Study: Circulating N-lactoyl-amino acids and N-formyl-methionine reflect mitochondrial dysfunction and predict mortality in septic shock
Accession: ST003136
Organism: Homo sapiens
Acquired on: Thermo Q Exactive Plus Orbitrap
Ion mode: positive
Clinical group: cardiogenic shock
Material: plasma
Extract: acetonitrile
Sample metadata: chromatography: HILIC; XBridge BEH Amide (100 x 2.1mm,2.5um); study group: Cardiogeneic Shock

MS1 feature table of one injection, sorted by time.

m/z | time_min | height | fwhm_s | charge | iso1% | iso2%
307.052 | 3.12 | 4.2e4 | 9 | - | - | -
586.359 | 3.12 | 3.8e4 | 6 | - | - | -
138.043 | 3.14 | 3.6e5 | 7 | - | - | -
273.084 | 3.14 | 1.7e5 | 5 | - | - | -
182.104 | 3.14 | 1.6e5 | 5 | - | - | -
226.069 | 3.14 | 1.1e5 | 6 | - | - | -
195.099 | 3.14 | 1.0e5 | 6 | - | - | -
641.308 | 3.14 | 8.9e4 | 6 | - | - | -
248.142 | 3.14 | 7.5e4 | 10 | - | - | -
88.051 | 3.14 | 5.7e4 | 6 | - | - | -
438.038 | 3.14 | 4.4e4 | 12 | - | - | -
144.987 | 3.14 | 4.2e4 | 10 | - | - | -
110.035 | 3.14 | 3.8e4 | 6 | - | - | -
257.113 | 3.16 | 3.9e5 | 9 | - | - | -
138.055 | 3.16 | 1.7e5 | 7 | - | - | -
267.009 | 3.16 | 1.3e5 | 7 | - | - | -
481.067 | 3.16 | 9.7e4 | 5 | - | - | -
325.017 | 3.16 | 9.1e4 | 5 | - | - | -
548.260 | 3.16 | 8.3e4 | 5 | - | - | -
80.948 | 3.18 | 5.3e5 | 12 | - | - | -
96.922 | 3.18 | 2.2e5 | 9 | - | - | -
82.945 | 3.18 | 2.0e5 | 12 | - | - | -
158.118 | 3.18 | 1.9e5 | 5 | - | - | -
396.162 | 3.18 | 1.6e5 | 7 | - | - | -
186.076 | 3.18 | 1.2e5 | 5 | - | - | -
114.083 | 3.20 | 7.0e5 | 12 | - | - | -
370.172 | 3.20 | 5.6e5 | 8 | - | - | -
360.203 | 3.20 | 3.5e5 | 7 | - | - | -
274.201 | 3.20 | 3.3e5 | 12 | - | - | -
245.077 | 3.20 | 2.9e5 | 8 | - | - | -
370.208 | 3.20 | 2.7e5 | 9 | - | - | -
86.071 | 3.20 | 2.6e5 | 5 | - | - | -
251.102 | 3.20 | 1.8e5 | 7 | - | - | -
635.238 | 3.20 | 1.8e5 | 6 | - | - | -
245.027 | 3.20 | 1.3e5 | 7 | - | - | -
230.140 | 3.20 | 9.2e4 | 55 | - | - | -
114.051 | 3.22 | 1.0e6 | 6 | - | - | -
114.054 | 3.22 | 7.8e5 | 7 | - | - | -
152.022 | 3.22 | 7.0e5 | 9 | - | - | -
490.207 | 3.22 | 3.9e5 | 31 | 1 | 27 | -
302.196 | 3.22 | 2.5e5 | 13 | - | - | -
450.201 | 3.22 | 1.3e5 | 8 | - | - | -
177.075 | 3.22 | 1.3e5 | 5 | - | - | -
603.265 | 3.24 | 5.4e5 | 8 | 1 | 39 | -
339.141 | 3.24 | 4.9e5 | 9 | - | - | -
112.050 | 3.24 | 4.4e5 | 13 | - | - | -
371.167 | 3.24 | 3.9e5 | 9 | - | - | -
226.082 | 3.24 | 2.2e5 | 12 | - | - | -
114.733 | 3.24 | 1.9e5 | 15 | - | - | -
104.107 | 3.24 | 1.2e5 | 7 | - | - | -
99.043 | 3.26 | 2.5e5 | 12 | - | - | -
258.108 | 3.26 | 2.3e5 | 11 | - | - | -
155.093 | 3.26 | 2.1e5 | 11 | - | - | -
113.405 | 3.26 | 2.0e5 | 13 | - | - | -
208.133 | 3.26 | 1.6e5 | 9 | - | - | -
86.071 | 3.28 | 5.0e5 | 7 | - | - | -
213.134 | 3.28 | 2.3e5 | 8 | - | - | -
114.106 | 3.30 | 1.1e6 | 11 | - | - | -
114.081 | 3.30 | 9.2e5 | 12 | - | - | -
114.147 | 3.30 | 3.9e5 | 13 | - | - | -
114.154 | 3.30 | 2.7e5 | 12 | - | - | -
71.048 | 3.30 | 1.7e5 | 13 | - | - | -
227.086 | 3.30 | 1.6e5 | 8 | - | - | -
72.044 | 3.30 | 7.1e4 | 14 | - | - | -
115.065 | 3.32 | 3.9e5 | 13 | - | - | -
279.131 | 3.32 | 3.8e5 | 8 | - | - | -
285.189 | 3.32 | 1.0e5 | 15 | - | - | -
127.123 | 3.36 | 2.8e5 | 6 | - | - | -
255.145 | 3.36 | 1.6e5 | 6 | - | - | -
760.584 | 3.36 | 1.0e5 | 10 | - | - | -
79.449 | 3.36 | 8.0e4 | 6 | - | - | -
284.185 | 3.38 | 5.5e5 | 13 | - | - | -
124.087 | 3.38 | 3.6e5 | 91 | - | - | -
256.300 | 3.38 | 1.5e5 | 113 | - | - | -
312.130 | 3.40 | 6.4e5 | 10 | - | - | -
180.088 | 3.40 | 1.9e5 | 8 | - | - | -
211.071 | 3.40 | 1.4e5 | 7 | - | - | -
79.006 | 3.40 | 1.1e5 | 7 | - | - | -
216.159 | 3.40 | 9.2e4 | 6 | - | - | -
220.133 | 3.40 | 8.2e4 | 5 | - | - | -
230.140 | 3.40 | 7.7e4 | 41 | - | - | -
243.128 | 3.40 | 6.7e4 | 6 | - | - | -
498.056 | 3.40 | 4.6e4 | 6 | - | - | -
142.086 | 3.42 | 1.1e6 | 10 | 1 | 8 | -
272.186 | 3.42 | 4.5e5 | 10 | - | - | -
133.050 | 3.42 | 1.8e5 | 6 | - | - | -
241.107 | 3.42 | 1.5e5 | 10 | - | - | -
157.061 | 3.42 | 1.3e5 | 10 | - | - | -
156.077 | 3.42 | 1.2e5 | 10 | - | - | -
269.074 | 3.42 | 7.7e4 | 6 | - | - | -
164.057 | 3.42 | 6.4e4 | 9 | - | - | -
102.066 | 3.42 | 4.8e4 | 15 | - | - | -
786.600 | 3.42 | 4.7e4 | 14 | - | - | -
257.149 | 3.44 | 7.2e5 | 10 | 1 | 11 | -
160.133 | 3.44 | 5.9e5 | 14 | - | - | -
114.128 | 3.44 | 3.1e5 | 5 | - | - | -
229.082 | 3.44 | 3.0e5 | 9 | - | - | -
181.061 | 3.44 | 2.6e5 | 10 | - | - | -
137.071 | 3.44 | 2.4e5 | 12 | - | - | -
585.271 | 3.44 | 2.4e5 | 7 | 1 | 39 | -
232.100 | 3.44 | 1.9e5 | 20 | - | - | -
240.071 | 3.44 | 1.8e5 | 23 | - | - | -
239.091 | 3.44 | 1.6e5 | 9 | - | - | -
175.054 | 3.44 | 1.5e5 | 7 | - | - | -
254.117 | 3.44 | 1.4e5 | 10 | - | - | -
97.028 | 3.44 | 1.3e5 | 12 | - | - | -
248.128 | 3.44 | 1.0e5 | 7 | - | - | -
318.227 | 3.44 | 7.6e4 | 11 | - | - | -
152.057 | 3.44 | 6.5e4 | 7 | - | - | -
205.034 | 3.44 | 5.1e4 | 16 | - | - | -
155.081 | 3.44 | 4.7e4 | 9 | - | - | -
346.131 | 3.44 | 4.2e4 | 11 | - | - | -
782.568 | 3.44 | 4.1e4 | 14 | - | - | -
100.112 | 3.46 | 1.2e6 | 5 | 1 | 8 | -
271.092 | 3.46 | 1.1e6 | 10 | 1 | 16 | -
159.051 | 3.46 | 2.3e5 | 9 | - | - | -
174.149 | 3.46 | 1.0e5 | 10 | - | - | -
83.086 | 3.46 | 9.5e4 | 4 | - | - | -
169.061 | 3.46 | 6.6e4 | 10 | - | - | -
224.128 | 3.46 | 6.5e4 | 15 | - | - | -
125.164 | 3.48 | 4.3e5 | 5 | - | - | -
139.050 | 3.48 | 1.7e5 | 11 | - | - | -
128.143 | 3.50 | 5.3e4 | 5 | - | - | -
193.061 | 3.50 | 5.2e4 | 9 | - | - | -
259.093 | 3.52 | 3.2e5 | 10 | 1 | 12 | -
665.245 | 3.52 | 1.7e5 | 8 | 1 | 38 | -
122.096 | 3.52 | 1.3e5 | 14 | - | - | -
361.274 | 3.52 | 8.9e4 | 15 | - | - | -
223.071 | 3.52 | 8.7e4 | 9 | - | - | -
143.082 | 3.52 | 7.2e4 | 16 | - | - | -
164.092 | 3.52 | 5.3e4 | 11 | - | - | -
206.102 | 3.52 | 5.0e4 | 11 | - | - | -
603.293 | 3.54 | 6.2e5 | 5 | 1 | 33 | 11
377.145 | 3.54 | 3.9e5 | 8 | 1 | 18 | -
621.303 | 3.54 | 3.9e5 | 5 | 1 | 33 | 16
522.179 | 3.54 | 2.5e5 | 6 | 1 | 23 | -
638.330 | 3.54 | 1.5e5 | 5 | - | - | -
599.319 | 3.54 | 1.2e5 | 6 | - | - | -
583.324 | 3.54 | 1.1e5 | 5 | - | - | -
102.128 | 3.54 | 1.1e5 | 8 | - | - | -
337.274 | 3.54 | 8.8e4 | 8 | - | - | -
285.027 | 3.54 | 8.6e4 | 8 | - | - | -
601.335 | 3.54 | 6.2e4 | 6 | - | - | -
98.984 | 3.54 | 4.4e4 | 9 | - | - | -
163.042 | 3.56 | 8.9e5 | 8 | 1 | 7 | 4
126.066 | 3.56 | 6.0e5 | 6 | - | - | -
330.227 | 3.56 | 4.8e5 | 10 | 1 | 17 | -
583.255 | 3.56 | 4.6e5 | 6 | 1 | 40 | -
154.072 | 3.56 | 2.6e5 | 10 | - | - | -
258.170 | 3.56 | 2.2e5 | 21 | 1 | 15 | -
298.115 | 3.56 | 2.1e5 | 9 | 1 | 15 | -
133.032 | 3.56 | 1.9e5 | 8 | - | - | -
120.011 | 3.56 | 1.3e5 | 27 | - | - | -
581.309 | 3.56 | 1.3e5 | 6 | - | - | -
133.072 | 3.56 | 7.2e4 | 9 | - | - | -
614.330 | 3.56 | 7.1e4 | 5 | - | - | -
207.049 | 3.56 | 6.6e4 | 8 | - | - | -
99.044 | 3.56 | 6.4e4 | 19 | - | - | -
713.093 | 3.56 | 4.8e4 | 14 | - | - | -
581.239 | 3.56 | 4.4e4 | 30 | - | - | -
182.052 | 3.56 | 4.1e4 | 8 | - | - | -
582.245 | 3.56 | 4.0e4 | 16 | - | - | -
870.078 | 3.56 | 3.7e4 | 16 | - | - | -
87.092 | 3.56 | 3.7e4 | 10 | - | - | -
158.118 | 3.58 | 5.2e5 | 9 | 1 | 10 | -
112.051 | 3.58 | 4.1e5 | 9 | - | - | -
579.293 | 3.58 | 3.6e5 | 6 | 1 | 31 | -
597.303 | 3.58 | 3.2e5 | 6 | 1 | 28 | -
112.112 | 3.58 | 1.5e5 | 8 | - | - | -
182.067 | 3.58 | 1.5e5 | 9 | - | - | -
485.268 | 3.58 | 1.2e5 | 5 | - | - | -
192.069 | 3.58 | 1.2e5 | 11 | - | - | -
366.139 | 3.58 | 8.0e4 | 5 | - | - | -
105.090 | 3.58 | 5.4e4 | 19 | - | - | -
712.567 | 3.58 | 4.4e4 | 15 | - | - | -
218.085 | 3.58 | 3.9e4 | 15 | - | - | -
167.091 | 3.60 | 2.9e5 | 11 | - | - | -
476.192 | 3.60 | 1.1e5 | 6 | - | - | -
227.175 | 3.60 | 1.1e5 | 6 | - | - | -
197.129 | 3.60 | 9.5e4 | 10 | - | - | -
111.092 | 3.60 | 7.9e4 | 61 | - | - | -
245.150 | 3.62 | 6.4e5 | 5 | 1 | 15 | -
509.335 | 3.62 | 2.9e5 | 6 | 1 | 31 | -
158.081 | 3.62 | 1.4e5 | 17 | - | - | -
83.049 | 3.62 | 8.9e4 | 20 | - | - | -
466.209 | 3.62 | 8.2e4 | 11 | - | - | -
184.118 | 3.62 | 7.8e4 | 9 | - | - | -
150.058 | 3.62 | 4.0e4 | 13 | - | - | -
160.076 | 3.64 | 5.3e5 | 5 | - | - | -
478.197 | 3.64 | 4.1e5 | 9 | 1 | 27 | -
449.337 | 3.64 | 4.1e5 | 5 | - | - | -
283.008 | 3.64 | 3.2e5 | 7 | - | - | -
285.006 | 3.64 | 3.1e5 | 7 | 1 | 13 | -
219.076 | 3.64 | 3.1e5 | 16 | 1 | 11 | -
454.293 | 3.64 | 2.3e5 | 5 | - | - | -
147.065 | 3.64 | 1.9e5 | 14 | - | - | -
226.107 | 3.64 | 1.7e5 | 7 | - | - | -
518.113 | 3.64 | 1.5e5 | 6 | - | - | -
177.102 | 3.64 | 1.2e5 | 5 | - | - | -
530.278 | 3.64 | 8.5e4 | 4 | - | - | -
